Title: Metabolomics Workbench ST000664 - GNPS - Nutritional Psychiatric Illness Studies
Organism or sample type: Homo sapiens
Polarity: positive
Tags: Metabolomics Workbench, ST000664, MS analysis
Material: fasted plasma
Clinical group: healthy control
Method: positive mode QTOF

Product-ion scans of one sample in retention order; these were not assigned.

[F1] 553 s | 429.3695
**tall [> 20 %]** 165.091	371.060	429.374
**medium [5–20 %]** 195.037	233.156
**short [≤ 5 %]** 57.073	59.064	85.100	95.089	116.971	123.117	137.099	149.097	161.100	163.112	177.093	187.110	191.106	201.126	205.126	217.158	219.135	229.154	235.067	303.233	320.192	328.997	329.017	329.036	331.270	353.042	383.323	383.351	401.343	411.342	411.366

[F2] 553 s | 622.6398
**tall [> 20 %]** 604.634	622.643
**medium [5–20 %]** 268.300	354.374	371.053
**short [≤ 5 %]** 59.063	254.282	286.306	311.290	321.282	338.331	340.353	527.222	604.590	605.568

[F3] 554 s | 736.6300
**tall [> 20 %]** 465.392	493.424	547.469	736.637
**medium [5–20 %]** 437.358	439.374	491.404	519.441	701.570
**short [≤ 5 %]** 59.063	121.100	155.142	179.002	263.239	431.282	449.290	467.413	521.459	575.507	577.493	677.602	718.703	719.553	719.583	719.616	734.241

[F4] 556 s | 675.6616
**tall [> 20 %]** 360.351	640.623
**medium [5–20 %]** 675.655
**short [≤ 5 %]** 658.635

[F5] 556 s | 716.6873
**tall [> 20 %]** 59.064	716.687
**short [≤ 5 %]** 681.579

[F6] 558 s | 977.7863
**tall [> 20 %]** 977.781
**medium [5–20 %]** 741.607	783.569	895.719	912.479
**short [≤ 5 %]** 59.065	184.074	253.089	259.062	617.524	676.581	680.609	741.570	782.576	783.547	895.769	915.602

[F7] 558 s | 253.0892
**tall [> 20 %]** 59.064	116.969	195.037
**medium [5–20 %]** 134.979	253.089
**short [≤ 5 %]** 88.938	114.952	152.990

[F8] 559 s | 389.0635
**tall [> 20 %]** 116.969	195.036	371.054
**medium [5–20 %]** 389.064
**short [≤ 5 %]** 134.978	152.989

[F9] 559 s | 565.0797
**tall [> 20 %]** 195.036	371.054
**medium [5–20 %]** 310.998	329.009	565.078
**short [≤ 5 %]** 116.969	268.944	353.042

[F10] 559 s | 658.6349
**tall [> 20 %]** 640.624
**medium [5–20 %]** 360.353	658.638

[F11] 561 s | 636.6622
**tall [> 20 %]** 618.649	636.659
**medium [5–20 %]** 268.300	368.387
**short [≤ 5 %]** 282.314	286.309	619.620	634.551	634.593

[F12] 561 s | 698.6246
**tall [> 20 %]** 341.304	698.623
**medium [5–20 %]** 425.360	439.374	453.392	509.452	537.487	681.598
**short [≤ 5 %]** 397.327	411.347	481.422	523.474	607.559	663.619

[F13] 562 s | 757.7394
**tall [> 20 %]** 100.113	675.585	697.581	757.741
**medium [5–20 %]** 184.073	337.240	338.238
**short [≤ 5 %]** 55.056	59.058	83.088	185.072	281.049	484.393	642.587	675.650	696.573	696.604

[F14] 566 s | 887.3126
**tall [> 20 %]** 575.499	870.731	887.314
**medium [5–20 %]** 59.064	576.510	589.481	590.479	613.484	614.475	869.687	869.722
**short [≤ 5 %]** 184.071	259.206	572.483	573.473	577.508	578.507	578.532	587.467	588.437	588.472	599.506	601.515	602.505	602.525	603.527	604.550	615.477	616.477	616.507	780.512	802.489	804.497	829.581	852.726	870.654

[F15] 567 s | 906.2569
**tall [> 20 %]** 906.251
**medium [5–20 %]** 355.070	429.088
**short [≤ 5 %]** 59.064	147.069	184.073	207.031	221.086	266.998	281.050	295.109	326.967	341.016	415.039	489.059	503.109	576.510	607.482	615.521	633.497	651.151	821.645	846.617	889.221	889.237	903.300

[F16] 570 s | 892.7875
**tall [> 20 %]** 575.500	601.510	603.532	857.750	892.778
**medium [5–20 %]** 577.518	592.498	593.501	605.535	875.761
**short [≤ 5 %]** 253.088	545.507	573.483	575.378	576.491	578.519	579.527	589.480	591.492	594.513	595.520	596.467	597.482	599.480	604.539	617.511	618.508	619.507	619.539	620.527	621.531	827.644	839.736	875.704	889.874	889.915

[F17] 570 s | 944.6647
**tall [> 20 %]** 341.305	359.317	483.384	553.303	569.331	944.672
**medium [5–20 %]** 59.063	471.219	597.439	625.459	884.551	909.629	927.632
**short [≤ 5 %]** 199.115	253.092	267.271	285.173	389.143	427.248	483.419	569.404	601.530	689.617	782.588	885.583	886.690	909.799	927.725

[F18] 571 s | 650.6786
**tall [> 20 %]** 632.662	650.676
**medium [5–20 %]** 268.299	282.315
**short [≤ 5 %]** 264.267	282.274	296.332	300.325	354.365	368.385	382.398	632.591	633.605	633.627	633.658

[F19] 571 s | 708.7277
**tall [> 20 %]** 708.725
**medium [5–20 %]** 59.063	371.368
**short [≤ 5 %]** 255.212	292.303	367.332	369.353	409.322	411.376	673.598	673.637	691.603

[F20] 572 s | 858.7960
**tall [> 20 %]** 547.468	549.483	575.497	599.500	841.688
**medium [5–20 %]** 184.073	601.522	823.682
**short [≤ 5 %]** 59.063	285.241	313.273	537.445	545.453	561.443	573.482	577.510	585.442	603.533	613.477	613.497	763.497	775.535	855.982

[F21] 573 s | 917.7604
**tall [> 20 %]** 195.035	601.510	602.518	617.512	618.512	619.519	620.524	900.751
**medium [5–20 %]** 59.062	196.038	603.524	604.539	822.470	832.566	852.518	859.765	882.743	882.789
**short [≤ 5 %]** 579.519	592.503	594.509	644.517	744.627	835.670	859.708	882.576	899.684	900.687

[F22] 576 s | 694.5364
**tall [> 20 %]** 579.531
**medium [5–20 %]** 676.689	694.536
**short [≤ 5 %]** 407.254

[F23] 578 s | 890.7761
**tall [> 20 %]** 577.516	591.494	603.531	617.509	890.768
**medium [5–20 %]** 593.509	873.747
**short [≤ 5 %]** 545.451	571.468	575.498	589.479

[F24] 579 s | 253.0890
**tall [> 20 %]** 59.064	116.969	195.037
**medium [5–20 %]** 134.979	253.089
**short [≤ 5 %]** 88.938	114.952	152.989

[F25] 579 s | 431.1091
**tall [> 20 %]** 116.969	195.036	237.083
**medium [5–20 %]** 431.111
**short [≤ 5 %]** 134.978

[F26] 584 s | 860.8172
**tall [> 20 %]** 549.484	843.699
**medium [5–20 %]** 575.499	577.514	601.517
**short [≤ 5 %]** 313.272	547.468	573.489	587.460	603.533

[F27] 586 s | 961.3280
**tall [> 20 %]** 59.062	574.473	597.480	649.518	650.520	652.518	821.649	849.680	902.647	926.787	944.803	961.327
**medium [5–20 %]** 429.355	546.451	623.517	643.520	645.471	649.535	901.644	943.772
**short [≤ 5 %]** 100.111

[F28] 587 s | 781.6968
**tall [> 20 %]** 781.698
**medium [5–20 %]** 59.064
**short [≤ 5 %]** 479.408	481.421	483.429	522.445	536.463	598.490	722.479	746.617	779.193

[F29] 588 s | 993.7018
**tall [> 20 %]** 195.036	993.698
**medium [5–20 %]** 116.968	647.489	648.500
**short [≤ 5 %]** 648.524	695.497	848.650	850.667	933.577	933.659

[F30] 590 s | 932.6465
**tall [> 20 %]** 847.666	932.648
**medium [5–20 %]** 874.687
**short [≤ 5 %]** 59.063	323.200	599.505	771.632	771.657	850.699	873.610	888.660	915.636

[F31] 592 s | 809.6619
**tall [> 20 %]** 809.657
**medium [5–20 %]** 59.063	467.408	493.420	521.452	577.508
**short [≤ 5 %]** 60.066	184.073	265.248	465.397	495.443	495.459	523.468	527.409	541.418	545.470	549.467	549.485	551.500	567.441	626.536	626.576	750.500	750.583	807.072	807.114

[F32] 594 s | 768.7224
**tall [> 20 %]** 467.404	468.411	469.414	493.422	494.425	495.430	496.439	497.445	522.455	523.460	550.486	551.493	578.519	579.522
**medium [5–20 %]** 466.400	521.453	524.470	525.477	549.483	552.501	553.506	577.514
**short [≤ 5 %]** 439.377	465.389	581.532	606.547	607.557	751.657	766.227

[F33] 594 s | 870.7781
**tall [> 20 %]** 548.470	549.477	571.466	572.472	573.479	574.488	575.493	576.504	577.507	596.472	597.479	598.488	599.493	853.713
**medium [5–20 %]** 261.220	547.469	570.454	595.466	600.501	601.510	625.508	835.702
**short [≤ 5 %]** 243.210	259.206	260.209	262.224	263.235	311.258	313.273	314.277	337.273	338.277	523.462	603.518	624.507	867.933

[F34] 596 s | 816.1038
**tall [> 20 %]** 184.075	549.487	577.516
**medium [5–20 %]** 205.156	495.436	517.419	519.433	521.441	543.438	545.457	547.470	571.461	573.485	575.494	603.536	758.569	799.670
**short [≤ 5 %]** 187.150	269.229	311.260	339.282	509.445	519.454	521.459	532.494	543.416	551.496	571.484	599.491	622.015	622.079	627.528	781.654

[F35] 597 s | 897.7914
**tall [> 20 %]** 598.486	599.490	600.495	601.506	602.509	880.731
**medium [5–20 %]** 59.064	549.469	574.489	575.488	576.494	596.469	597.482	603.519	604.530	625.504	626.505	862.725
**short [≤ 5 %]** 338.278	573.486	578.517	580.533	894.878

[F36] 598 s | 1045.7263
**tall [> 20 %]** 195.036	851.692	1045.730
**medium [5–20 %]** 850.690
**short [≤ 5 %]** 116.969	823.663	849.691

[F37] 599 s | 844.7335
**tall [> 20 %]** 545.452	547.467	549.486	573.482	599.497	601.513	827.704	844.730
**medium [5–20 %]** 261.222	263.237	337.273	571.469	575.499	809.696	842.021
**short [≤ 5 %]** 211.206	237.222	245.226	285.242	311.258	319.263	521.454	525.464	549.002	603.528

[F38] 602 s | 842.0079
**tall [> 20 %]** 184.072	481.426	521.450	523.469	543.434	545.457	573.493	575.488	575.507	577.507	577.529	603.530	783.576	784.573	824.796	825.662
**medium [5–20 %]** 233.189	313.277	337.271	495.446	507.445	542.499	547.453	547.477	551.517	552.489	563.482	569.458	571.475	580.529	599.505	601.502	602.509	743.011	824.726	825.710

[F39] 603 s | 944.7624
**tall [> 20 %]** 944.762
**medium [5–20 %]** 599.497	623.498	625.513	927.729
**short [≤ 5 %]** 201.163	203.180	269.227	287.236	311.236	313.272	337.272	339.288	597.488	601.512	621.479	645.484	647.497	649.515	671.496	876.708

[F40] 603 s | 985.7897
**tall [> 20 %]** 925.673	985.787
**medium [5–20 %]** 195.036	900.699	903.722
**short [≤ 5 %]** 59.063	196.041	325.203	599.499	623.491	639.483	823.707	824.682	870.762	902.727	926.658	926.691	926.776	927.719	941.693	982.622
